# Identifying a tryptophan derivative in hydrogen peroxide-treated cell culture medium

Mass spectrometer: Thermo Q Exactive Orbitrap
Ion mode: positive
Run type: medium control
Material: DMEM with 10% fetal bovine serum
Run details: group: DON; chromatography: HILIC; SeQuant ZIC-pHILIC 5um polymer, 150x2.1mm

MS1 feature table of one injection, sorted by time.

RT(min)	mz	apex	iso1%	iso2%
13.30	104.0885	3.9e5	-	-
13.32	191.0656	1.5e5	-	-
13.35	198.9428	1.2e5	-	-
13.35	164.0843	6.2e4	-	-
13.35	300.8908	5.6e4	-	-
13.35	300.9826	5.4e4	-	-
13.37	122.0714	9.1e4	-	-
13.42	346.1756	1.1e5	-	-
13.42	441.1444	9.9e4	-	-
13.42	293.1809	4.4e4	-	-
13.42	451.1525	4.1e4	-	-
13.44	338.1681	8.9e4	-	-
13.44	139.0499	5.5e4	-	-
13.46	337.2815	4.7e4	-	-
13.48	331.1467	4.2e4	-	-
13.51	291.1541	4.1e5	11	-
13.51	449.0761	1.6e5	-	-
13.51	450.0728	1.5e5	10	7
13.51	212.1498	8.8e4	-	-
13.51	283.0180	8.6e4	-	-
13.51	104.0886	8.2e4	-	-
13.51	225.0151	7.9e4	-	-
13.51	243.0256	5.8e4	-	-
13.51	127.0390	5.2e4	-	-
13.51	117.1024	4.8e4	-	-
13.51	299.1683	4.8e4	-	-
13.51	273.1435	4.5e4	-	-
13.54	429.0891	1.7e5	19	-
13.54	520.2524	1.2e5	24	-
13.54	278.0626	1.1e5	-	-
13.54	261.0361	8.7e4	-	-
13.54	433.0954	7.0e4	-	-
13.54	98.9846	5.4e4	-	-
13.54	298.0517	5.2e4	-	-
13.56	212.0379	9.7e4	-	-
13.58	277.1022	1.8e5	9	10
13.58	453.0833	6.6e4	-	-
13.58	454.0802	5.1e4	-	-
13.60	370.0727	2.0e5	8	8
13.60	278.0992	9.4e4	-	-
